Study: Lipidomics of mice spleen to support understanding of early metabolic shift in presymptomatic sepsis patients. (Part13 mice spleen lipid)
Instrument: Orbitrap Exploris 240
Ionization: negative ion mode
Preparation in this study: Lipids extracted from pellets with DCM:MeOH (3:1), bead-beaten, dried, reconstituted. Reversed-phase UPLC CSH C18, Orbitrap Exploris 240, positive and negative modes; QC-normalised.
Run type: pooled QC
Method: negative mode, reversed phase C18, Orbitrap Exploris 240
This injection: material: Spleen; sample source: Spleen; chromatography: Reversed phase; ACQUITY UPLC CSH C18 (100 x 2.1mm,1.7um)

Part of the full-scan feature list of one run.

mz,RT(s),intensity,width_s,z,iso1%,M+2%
219.557,371,7.0e5,7,-,-,-
963.065,371,6.1e5,6,-,-,-
923.109,371,5.6e5,5,-,-,-
990.209,371,5.6e5,5,-,-,-
219.551,371,5.5e5,5,-,-,-
227.494,371,5.3e5,6,-,-,-
298.047,371,2.1e6,7,-,-,-
902.217,371,1.5e6,7,-,-,-
243.053,371,9.1e5,7,-,-,-
656.160,371,8.0e5,5,-,-,-
581.140,371,7.3e5,4,-,-,-
1003.091,371,6.4e5,4,-,-,-
219.301,371,5.7e5,7,-,-,-
219.807,371,5.6e5,7,-,-,-
885.210,372,1.2e6,7,-,-,-
979.079,372,6.4e5,14,-,-,-
325.184,372,4.1e5,20,-,-,-
955.123,373,2.3e6,8,-,-,-
803.197,373,8.4e5,3,1,61,-
992.047,373,6.0e5,9,-,-,-
994.045,373,1.0e6,8,-,-,-
996.045,374,6.7e5,9,-,-,-
981.080,374,6.1e5,7,-,-,-
863.162,374,1.3e6,5,-,-,-
864.164,374,1.2e6,3,1,71,39
440.889,374,4.2e5,20,-,-,-
1009.143,374,3.9e5,4,-,-,-
976.135,375,1.3e6,14,1,64,88
957.073,376,2.2e6,16,-,-,-
823.549,376,8.6e5,7,1,69,-
417.071,377,6.8e5,8,-,-,-
248.900,377,2.8e5,5,-,-,-
742.155,378,5.6e5,8,-,-,-
730.094,378,1.7e6,6,1,73,-
757.173,378,7.6e5,8,-,-,-
830.094,379,7.5e5,7,1,48,-
769.191,379,4.4e5,6,-,-,-
1420.265,379,3.1e5,5,1,136,-
639.127,380,1.8e6,7,1,65,51
828.094,380,1.4e6,8,-,-,-
813.033,380,8.4e5,8,1,67,-
594.185,380,6.1e5,6,-,-,-
801.547,380,4.4e5,7,-,-,-
775.067,380,4.3e5,8,-,-,-
813.135,380,3.9e5,5,-,-,-
720.108,380,3.7e5,5,-,-,-
567.088,380,3.2e5,6,-,-,-
1367.351,380,2.5e6,6,-,-,-
751.160,380,6.1e5,8,-,-,-
768.189,380,4.8e5,7,-,-,-
755.175,381,1.2e6,8,1,69,-
750.165,381,7.2e5,8,-,-,-
389.076,381,5.6e5,7,-,-,-
871.533,381,4.3e5,5,-,-,-
726.143,381,3.8e5,7,-,-,-
642.126,381,3.3e5,4,-,-,-
813.191,381,2.9e5,6,-,-,-
804.104,382,1.5e6,7,1,80,47
829.096,382,9.6e5,7,-,-,-
773.068,382,5.4e5,8,1,69,-
773.144,382,4.6e5,6,-,-,-
773.204,382,3.7e5,8,-,-,-
766.095,382,3.7e5,3,-,-,-
896.154,382,2.6e6,7,1,62,27
803.101,382,1.7e6,7,-,-,-
849.114,382,7.5e5,6,1,68,-
946.018,382,4.4e5,12,1,50,-
1012.123,382,3.5e5,7,-,-,-
816.070,382,3.1e5,4,-,-,-
1009.129,383,9.2e5,7,1,72,63
1028.049,383,4.8e5,7,-,-,-
655.068,383,4.3e5,7,1,49,39
881.154,383,4.0e5,7,1,65,-
894.547,383,4.0e5,6,-,-,-
1020.017,383,3.9e5,7,1,87,-
937.125,383,3.4e5,8,-,-,-
957.150,383,2.8e5,5,1,89,-
993.050,383,2.5e5,8,-,-,-
853.135,384,7.8e5,8,1,77,102
828.567,384,6.4e5,9,-,-,-
942.022,384,6.0e5,9,1,78,-
929.132,384,5.6e5,10,1,87,-
1030.047,384,4.5e5,5,-,-,-
880.154,384,4.1e5,8,-,-,-
875.154,384,3.4e5,8,1,62,-
956.517,384,2.5e5,5,-,-,-
877.129,384,6.8e5,12,1,76,93
967.172,384,6.0e5,9,1,87,85
1007.148,384,5.9e5,10,1,84,-
964.074,384,3.7e5,9,-,-,-
933.125,385,1.7e6,10,1,73,68
954.048,385,1.2e6,8,1,55,-
944.020,385,6.7e5,10,-,-,-
713.146,385,4.0e5,6,1,63,-
956.147,385,3.7e5,6,-,-,-
871.183,385,3.3e5,8,-,-,-
1029.050,385,3.2e5,7,-,-,-
1083.146,386,3.3e5,5,1,77,81
1103.068,386,2.5e5,5,1,93,68
981.077,386,2.4e5,7,-,-,-
952.178,386,3.2e5,8,-,-,-
206.973,387,1.3e6,8,-,-,-
962.076,387,8.4e5,8,1,61,-
769.148,387,6.4e5,5,1,63,-
976.132,387,4.7e5,9,1,98,-
256.955,387,3.2e5,8,-,-,-
874.160,387,3.2e5,6,-,-,-
210.950,388,4.1e5,6,-,-,-
219.845,388,3.4e5,6,-,-,-
780.042,388,3.4e5,4,1,49,41
788.073,388,3.2e5,3,1,62,62
778.042,388,2.8e5,3,1,65,-
952.051,388,1.1e6,11,1,79,-
873.159,388,3.5e5,7,-,-,-
996.045,388,3.3e5,10,1,49,-
892.085,388,2.5e5,6,1,69,67
945.020,389,4.8e5,10,-,-,-
843.149,390,3.5e5,2,-,-,-
823.062,391,1.7e6,10,1,46,-
831.045,391,5.7e5,8,-,-,-
941.160,391,5.6e5,4,-,-,-
953.122,391,4.4e5,3,-,-,-
955.121,391,3.8e5,3,-,-,-
896.085,391,3.5e5,3,-,-,-
813.033,392,1.9e6,8,-,-,-
816.072,392,9.4e5,10,-,-,-
869.553,392,9.1e5,7,1,66,-
777.063,392,5.4e5,4,-,-,-
880.073,392,5.4e5,3,-,-,-
773.068,392,1.9e6,9,1,58,-
750.164,392,8.4e5,9,-,-,-
832.043,392,5.7e5,5,-,-,-
806.040,392,5.0e5,4,-,-,-
755.174,393,2.2e6,10,1,70,-
762.506,393,1.9e6,7,1,49,-
751.159,393,1.8e6,8,1,76,-
773.533,393,1.6e6,7,1,42,-
833.044,393,7.6e5,5,-,-,-
758.173,393,7.4e5,9,-,-,-
643.126,393,2.3e6,6,1,36,-
203.074,393,1.8e6,7,-,-,-
831.093,393,1.7e6,12,1,60,-
1420.263,393,7.9e5,6,1,111,-
768.133,393,6.8e5,4,-,-,-
611.131,394,2.0e6,6,1,62,47
567.089,394,1.9e6,8,-,-,-
814.032,394,1.1e6,7,-,-,-
725.143,394,1.1e6,8,-,-,-
766.095,394,9.1e5,7,-,-,-
771.145,394,9.0e5,10,-,-,-
772.145,394,8.8e5,9,-,-,-
841.072,394,8.8e5,8,-,-,-
878.075,394,7.5e5,9,-,-,-
569.088,394,6.3e5,8,-,-,-
757.171,395,1.8e6,9,-,-,-
775.065,395,1.5e6,10,1,71,-
684.204,395,1.4e6,6,-,-,-
868.046,395,1.0e6,8,1,67,89
201.071,395,9.6e5,6,-,-,-
781.067,395,7.0e5,8,-,-,-
817.070,395,6.2e5,8,-,-,-
663.107,395,1.6e6,6,-,-,-
753.156,395,1.1e6,6,-,-,-
740.546,396,2.5e6,5,1,54,-
724.143,396,2.1e6,9,-,-,-
568.088,396,1.1e6,6,-,-,-
773.144,396,7.7e5,10,-,-,-
767.131,396,7.1e5,5,-,-,-
734.175,397,4.2e5,4,-,-,-
821.116,397,5.3e5,5,-,-,-
850.114,398,1.0e6,5,1,67,30
875.145,398,6.6e5,6,-,-,-
849.115,399,1.0e6,11,-,-,-
207.837,399,3.2e5,7,-,-,-
569.195,401,6.2e5,6,1,42,65
867.187,401,3.9e5,18,1,75,97
870.185,401,3.4e5,8,-,-,-
591.329,401,2.2e6,5,1,32,-
600.225,401,1.1e6,5,1,48,67
547.322,401,1.1e6,5,1,34,8
221.025,401,1.1e6,8,-,-,-
242.944,401,6.3e5,22,-,-,-
592.194,401,3.0e5,7,-,-,-
599.228,401,2.8e5,5,-,-,-
310.931,401,2.7e5,7,-,-,-
931.678,401,2.4e5,4,1,55,-
378.918,401,2.4e5,6,-,-,-
953.122,402,1.5e6,8,1,83,78
311.169,402,5.3e5,13,1,22,-
590.333,402,5.2e5,5,-,-,-
325.184,402,5.1e5,15,-,-,-
288.937,402,4.0e5,9,-,-,-
248.960,402,2.6e5,6,-,-,-
556.218,403,2.4e6,5,1,33,65
550.183,403,1.8e6,6,1,38,13
967.174,403,9.5e5,8,1,87,88
880.213,403,8.3e5,13,1,58,23
215.868,403,6.2e5,6,-,-,-
235.926,403,6.1e5,7,-,-,-
249.978,403,6.0e5,7,-,-,-
